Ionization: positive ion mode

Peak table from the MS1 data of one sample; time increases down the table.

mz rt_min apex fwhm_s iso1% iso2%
611.522 17.45 2.3e1 4 - -
480.453 17.45 2.0e1 7 - -
870.760 17.45 1.9e1 6 - -
721.756 17.45 1.3e1 5 - -
570.596 17.46 4.1e1 4 - -
714.676 17.46 4.1e1 8 - -
566.886 17.46 3.4e1 7 - -
512.511 17.46 3.4e1 5 - -
710.661 17.46 3.3e1 4 - -
257.137 17.46 1.6e1 14 - -
909.794 17.46 1.6e1 13 - -
355.278 17.46 1.3e1 5 - -
682.631 17.47 4.1e1 6 - -
653.664 17.47 3.3e1 6 - -
544.477 17.47 2.5e1 8 - -
1016.753 17.47 2.1e1 5 - -
774.788 17.47 1.4e1 8 - -
433.336 17.47 1.4e1 3 - -
149.936 17.47 1.1e1 7 - -
589.551 17.48 4.5e1 8 - -
560.522 17.48 4.1e1 7 - -
338.349 17.48 3.9e1 6 - -
496.476 17.48 3.5e1 9 - -
1221.772 17.48 2.4e1 4 - -
600.550 17.49 4.6e1 17 - -
215.127 17.49 3.6e1 18 - -
587.531 17.49 3.6e1 5 - -
512.517 17.49 3.5e1 6 - -
182.190 17.49 3.3e1 14 - -
559.486 17.49 2.5e1 5 - -
555.575 17.49 2.5e1 2 - -
714.688 17.49 2.5e1 5 - -
434.352 17.49 1.1e1 8 - -
577.540 17.50 5.1e1 4 - -
732.732 17.50 3.8e1 3 - -
684.642 17.50 3.6e1 13 - -
338.343 17.50 3.4e1 6 - -
542.564 17.50 2.5e1 3 - -
760.758 17.50 2.4e1 5 - -
509.485 17.50 2.2e1 5 - -
504.448 17.50 2.1e1 8 - -
609.618 17.50 4.9e1 4 - -
589.541 17.50 4.5e1 8 - -
629.568 17.50 3.7e1 4 - -
718.714 17.50 3.4e1 4 - -
399.311 17.50 2.2e1 4 - -
741.882 17.50 2.0e1 6 - -
438.395 17.50 1.7e1 3 - -
633.615 17.51 4.9e1 4 - -
591.554 17.51 4.9e1 5 - -
670.633 17.51 4.4e1 8 - -
708.701 17.51 4.0e1 3 - -
677.660 17.51 3.9e1 4 - -
587.521 17.51 3.6e1 5 - -
655.591 17.51 3.4e1 10 - -
569.578 17.51 3.3e1 5 - -
549.516 17.51 3.2e1 4 - -
643.592 17.51 3.1e1 15 - -
557.477 17.51 2.8e1 4 - -
728.721 17.51 2.5e1 4 - -
702.863 17.51 2.2e1 4 - -
482.464 17.51 2.0e1 6 - -
527.541 17.51 1.9e1 11 - -
304.304 17.51 1.2e1 4 - -
359.236 17.51 1.2e1 8 - -
623.620 17.52 5.2e1 6 - -
605.905 17.52 3.3e1 10 - -
533.482 17.52 2.5e1 13 - -
719.736 17.52 1.9e1 3 - -
637.645 17.53 4.5e1 12 - -
566.877 17.53 3.6e1 4 - -
573.516 17.53 2.9e1 5 - -
639.540 17.53 2.6e1 9 - -
635.631 17.54 4.8e1 9 - -
631.585 17.54 4.7e1 15 - -
534.500 17.54 4.6e1 18 - -
586.526 17.54 4.5e1 16 - -
570.583 17.54 3.6e1 7 - -
546.494 17.54 3.3e1 4 - -
703.687 17.54 3.1e1 3 - -
471.325 17.54 2.7e1 5 - -
717.711 17.54 2.7e1 6 - -
547.490 17.54 2.4e1 6 - -
570.490 17.54 2.0e1 3 - -
326.882 17.54 2.0e1 6 - -
514.537 17.54 1.8e1 6 - -
144.987 17.55 5.1e1 6 - -
628.583 17.55 4.8e1 7 - -
675.646 17.55 3.9e1 7 - -
686.664 17.55 3.6e1 7 57 -
520.482 17.55 3.6e1 20 - -
585.497 17.55 3.0e1 6 - -
498.497 17.55 2.8e1 6 - -
627.552 17.55 2.6e1 7 - -
545.480 17.55 2.4e1 6 - -
667.702 17.55 2.2e1 5 - -
495.474 17.55 1.4e1 3 - -
614.555 17.56 4.1e1 5 - -
714.673 17.56 3.7e1 5 - -
508.924 17.56 1.6e1 8 - -
511.502 17.56 1.6e1 4 - -
1023.653 17.56 1.6e1 4 - -
628.573 17.56 5.2e1 6 - -
706.705 17.56 4.5e1 9 - -
661.640 17.56 4.5e1 6 - -
651.658 17.56 4.4e1 17 - -
553.547 17.56 4.3e1 27 - -
698.652 17.56 3.4e1 10 - -
520.492 17.56 3.2e1 6 - -
555.564 17.56 3.1e1 5 - -
712.678 17.56 3.0e1 5 - -
714.691 17.56 2.7e1 7 - -
744.754 17.56 2.6e1 4 - -
197.977 17.56 2.5e1 9 - -
671.623 17.56 2.3e1 4 - -
570.602 17.56 2.1e1 5 - -
702.877 17.56 2.0e1 5 - -
136.020 17.56 8.1e0 5 - -
637.652 17.57 4.5e1 6 - -
563.534 17.57 4.0e1 5 - -
542.558 17.57 2.9e1 6 - -
484.486 17.57 2.8e1 6 - -
494.460 17.57 2.4e1 4 - -
551.526 17.58 4.1e1 17 - -
704.708 17.58 3.4e1 3 - -
625.652 17.58 2.5e1 5 - -
542.572 17.58 2.5e1 4 - -
569.471 17.58 1.8e1 7 - -
607.591 17.59 4.7e1 6 - -
665.679 17.59 4.1e1 4 - -
413.265 17.59 4.1e1 3 - -
572.512 17.59 3.3e1 14 - -
600.541 17.59 3.0e1 4 - -
544.490 17.59 2.4e1 3 - -
619.445 17.59 1.4e1 5 - -
171.186 17.60 5.2e1 3 - -
441.304 17.60 4.8e1 8 - -
716.700 17.60 3.0e1 5 - -
129.988 17.61 5.1e1 38 - -
622.439 17.61 4.8e1 8 - -
105.955 17.61 4.7e1 4 - -
102.127 17.61 4.4e1 9 - -
186.151 17.61 3.6e1 8 - -
546.505 17.61 2.6e1 8 - -
532.480 17.61 2.6e1 7 - -
257.141 17.61 1.8e1 3 - -
478.428 17.61 1.1e1 3 - -
467.103 17.61 5.2e1 4 - -
521.470 17.61 2.6e1 4 - -
726.682 17.61 2.3e1 5 - -
508.933 17.61 2.0e1 4 - -
666.812 17.62 4.8e1 2 - -
554.565 17.62 4.6e1 5 - -
462.851 17.62 2.0e1 4 - -
704.686 17.63 4.5e1 6 - -
556.571 17.63 2.9e1 5 - -
703.655 17.63 2.5e1 4 - -
1249.717 17.63 2.3e1 4 - -
530.839 17.64 3.5e1 8 - -
742.697 17.64 2.6e1 8 - -
766.733 17.64 2.6e1 7 - -
707.697 17.64 2.5e1 3 - -
1174.684 17.64 1.9e1 5 - -
548.521 17.65 3.8e1 3 - -
841.787 17.65 3.1e1 4 - -
977.775 17.65 2.7e1 3 - -
669.615 17.65 2.3e1 6 - -
909.776 17.65 2.2e1 6 - -
1285.770 17.65 2.2e1 4 - -
547.501 17.65 2.2e1 5 - -
1210.716 17.66 4.6e1 12 - -
579.558 17.66 4.5e1 6 - -
1414.696 17.66 3.7e1 4 - -
663.649 17.66 3.2e1 3 - -
626.553 17.66 3.0e1 3 - -
598.619 17.66 2.3e1 2 - -
294.941 17.66 2.1e1 9 - -
780.883 17.66 2.1e1 4 - -
506.482 17.66 1.8e1 4 - -
531.396 17.66 1.7e1 6 - -
938.760 17.66 4.8e1 11 - -
1074.737 17.66 4.6e1 8 - -
1346.694 17.66 2.8e1 4 - -
1058.759 17.66 1.8e1 2 - -
1385.686 17.66 1.8e1 3 - -
822.525 17.67 5.2e1 8 - -
1013.808 17.67 5.0e1 5 - -
1314.755 17.67 4.8e1 8 - -
560.509 17.67 3.6e1 11 - -
1217.785 17.67 3.6e1 9 - -
1149.806 17.67 3.5e1 5 - -
1414.670 17.67 3.4e1 6 - -
1006.752 17.68 4.6e1 7 - -
587.523 17.68 3.3e1 5 - -
718.700 17.68 3.2e1 3 - -
1346.673 17.68 3.2e1 7 - -
1113.769 17.68 2.6e1 6 - -
907.823 17.68 2.5e1 4 - -
431.921 17.68 2.3e1 9 - -
598.825 17.68 2.2e1 5 - -
666.675 17.69 5.2e1 5 - -
575.530 17.69 3.6e1 5 - -
508.480 17.69 2.4e1 4 - -
848.865 17.69 2.1e1 4 - -
1021.649 17.70 5.0e1 10 - -
909.793 17.70 3.2e1 7 - -
530.840 17.70 3.1e1 6 - -
696.648 17.70 3.0e1 4 - -
601.554 17.70 2.7e1 5 - -
665.542 17.70 2.1e1 5 - -
659.632 17.70 2.1e1 3 - -
650.857 17.70 1.9e1 7 - -
1081.808 17.71 5.0e1 11 - -
577.543 17.71 4.1e1 10 - -
700.660 17.71 3.7e1 10 - -
1075.746 17.71 2.1e1 7 - -
786.819 17.71 2.0e1 5 - -
961.805 17.71 1.5e1 4 - -
666.816 17.72 4.9e1 5 - -
1278.726 17.72 3.4e1 3 - -
1222.760 17.72 2.9e1 10 - -
567.890 17.72 2.6e1 7 - -
975.812 17.72 2.3e1 6 - -
227.957 17.72 2.0e1 5 - -
1194.745 17.72 1.9e1 7 - -
1249.733 17.72 1.7e1 4 - -
617.570 17.72 4.9e1 8 - -
1382.728 17.72 4.5e1 10 - -
615.546 17.72 4.1e1 8 - -
771.854 17.72 3.2e1 7 - -
703.862 17.72 2.6e1 5 - -
528.547 17.72 2.1e1 6 - -
1618.659 17.72 2.1e1 4 - -
559.502 17.72 1.9e1 5 - -
197.976 17.72 1.7e1 6 - -
592.801 17.72 1.5e1 6 - -
536.511 17.73 5.1e1 12 - -
568.584 17.73 5.0e1 3 - -
567.568 17.73 4.1e1 8 - -
642.588 17.73 4.1e1 4 - -
609.473 17.73 3.8e1 5 - -
1314.719 17.73 3.4e1 5 - -
597.622 17.73 3.0e1 5 - -
598.516 17.73 2.8e1 4 - -
612.635 17.73 2.5e1 7 - -
533.474 17.73 2.1e1 3 - -
1212.764 17.73 1.6e1 4 - -
602.561 17.74 5.0e1 5 - -
1006.742 17.74 4.6e1 5 - -
656.606 17.74 4.3e1 5 - -
587.517 17.74 3.8e1 5 - -
539.534 17.74 3.0e1 8 - -
671.614 17.74 2.6e1 10 - -
667.683 17.74 2.4e1 5 - -
613.536 17.74 2.4e1 4 - -
542.562 17.74 2.3e1 9 - -
338.336 17.74 2.2e1 4 - -
621.610 17.75 4.9e1 6 - -
663.653 17.75 3.9e1 5 - -
573.504 17.75 3.3e1 6 - -
537.516 17.75 3.3e1 14 - -
575.515 17.75 3.2e1 3 - -
532.480 17.75 2.5e1 4 - -
499.903 17.75 1.9e1 8 - -
541.552 17.75 1.7e1 7 - -
505.452 17.75 1.7e1 7 - -
526.523 17.76 4.8e1 7 - -
522.491 17.76 3.8e1 4 - -
679.703 17.76 3.3e1 3 - -
645.608 17.76 3.2e1 4 - -
326.879 17.76 2.4e1 8 - -
742.714 17.76 1.9e1 7 - -
1106.698 17.76 1.8e1 4 - -
848.874 17.76 1.7e1 4 - -
637.631 17.77 4.5e1 7 - -
633.603 17.77 4.2e1 9 - -
215.126 17.77 2.8e1 8 - -
572.509 17.77 2.8e1 4 - -
518.467 17.77 2.3e1 6 - -
562.529 17.77 5.1e1 6 - -
661.634 17.77 4.3e1 6 - -
586.536 17.77 3.8e1 4 - -
601.530 17.77 3.7e1 5 - -
413.272 17.77 3.2e1 2 - -
508.479 17.77 2.7e1 2 - -
548.512 17.78 4.5e1 9 - -
556.578 17.78 2.6e1 4 - -
229.141 17.78 2.5e1 6 - -
519.467 17.78 1.4e1 6 - -
609.612 17.79 5.0e1 4 - -
579.573 17.79 4.6e1 2 - -
629.571 17.79 3.5e1 3 - -
138.977 17.83 4.9e1 4 - -
102.507 17.83 4.4e1 3 - -
156.992 17.83 3.7e1 3 - -
400.804 17.83 3.3e1 4 - -
178.994 17.83 3.2e1 4 - -
268.887 17.83 3.1e1 4 - -
163.990 17.84 2.6e1 5 - -
149.993 17.86 9.5e0 7 - -
353.827 17.87 5.1e1 5 - -
354.832 17.88 5.2e1 4 - -
525.681 17.88 2.3e1 4 - -
520.726 17.88 2.1e1 5 - -
139.925 17.88 1.1e1 3 - -
312.810 17.88 3.7e1 4 - -
413.740 17.88 3.2e1 5 - -
133.929 17.88 2.6e1 3 - -
427.740 17.88 1.8e1 4 - -
730.531 17.88 1.4e1 4 - -
609.638 17.88 1.3e1 6 - -
167.981 17.88 1.3e1 5 - -
446.714 17.89 2.4e1 4 - -
348.789 17.89 1.7e1 4 - -
201.975 17.90 3.3e1 3 - -
273.883 17.90 1.3e1 5 - -
434.709 17.91 2.6e1 4 - -
421.787 17.91 2.0e1 8 - -
275.889 17.92 5.0e1 7 - -
143.964 17.92 3.1e1 6 - -
109.020 17.92 1.5e1 5 - -
408.783 17.93 4.2e1 4 - -
287.884 17.93 3.8e1 7 - -
453.782 17.93 3.7e1 6 - -
199.988 17.93 3.1e1 11 - -
420.784 17.93 2.8e1 4 - -
494.792 17.93 1.6e1 5 - -
508.707 17.93 1.4e1 4 - -
363.802 17.93 1.3e1 4 - -
304.889 17.94 3.9e1 7 - -
246.860 17.94 3.5e1 3 - -
139.966 17.94 4.3e1 7 - -
163.992 17.94 1.9e1 5 - -
136.461 17.94 1.2e1 3 - -
619.583 17.94 1.0e1 2 - -
184.972 17.95 3.6e1 4 - -
129.952 17.95 1.7e1 5 - -
127.971 17.95 1.7e1 6 - -
117.958 17.95 1.1e1 4 - -
110.520 17.96 4.1e1 14 - -
414.745 17.96 3.7e1 2 - -
236.944 17.96 3.5e1 9 - -
652.651 17.96 1.3e1 4 - -
648.605 17.96 1.2e1 3 - -
235.947 17.96 1.1e1 4 - -
186.461 17.96 8.2e0 3 - -
210.923 17.97 4.4e1 10 - -
350.866 17.97 3.0e1 4 - -
144.983 17.97 2.7e1 7 - -
336.853 17.97 1.9e1 3 - -
503.756 17.97 1.9e1 7 - -
459.736 17.97 1.9e1 10 - -
223.992 17.97 1.7e1 5 - -
194.921 17.97 1.3e1 10 - -
225.896 17.97 1.2e1 3 - -
261.908 17.97 1.0e1 3 - -
125.469 17.98 2.1e1 11 - -
152.999 17.98 1.6e1 9 - -
271.901 17.98 1.5e1 5 - -
284.359 17.98 8.1e0 6 - -
386.830 17.99 4.5e1 7 - -
305.866 17.99 4.1e1 13 - -
246.409 17.99 9.1e0 5 - -
309.837 17.99 2.4e1 3 - -
453.772 17.99 2.0e1 5 - -
644.616 17.99 1.3e1 4 - -
146.976 18.00 2.3e1 8 - -
158.001 18.00 1.5e1 6 - -
122.964 18.00 9.1e0 5 - -
185.961 18.01 4.1e1 12 - -
126.961 18.01 2.3e1 9 - -
311.850 18.01 9.1e0 5 - -
148.473 18.01 9.1e0 7 - -
385.823 18.02 5.2e1 11 - -
305.871 18.02 4.9e1 5 - -
259.892 18.02 2.4e1 5 - -
185.919 18.02 2.2e1 9 - -
140.957 18.02 1.8e1 4 - -
134.475 18.02 1.7e1 7 - -
173.952 18.02 1.5e1 3 - -
332.882 18.02 1.4e1 6 - -
129.958 18.02 1.2e1 4 - -
420.793 18.02 1.1e1 5 - -
148.468 18.02 1.1e1 4 - -
133.972 18.03 2.4e1 10 - -
490.737 18.03 1.5e1 5 - -
451.780 18.04 2.0e1 3 - -
109.019 18.04 1.6e1 5 - -
112.960 18.05 4.5e1 11 - -
169.982 18.05 3.0e1 9 - -
249.386 18.05 2.1e1 4 - -
412.756 18.05 1.6e1 4 - -
332.873 18.05 1.5e1 6 - -
538.715 18.05 1.3e1 4 - -
151.952 18.05 1.0e1 6 - -
310.849 18.05 4.9e1 13 - -
132.971 18.05 8.1e0 6 - -
127.455 18.06 1.9e1 7 - -
276.895 18.06 1.7e1 3 - -
186.420 18.06 1.2e1 4 - -
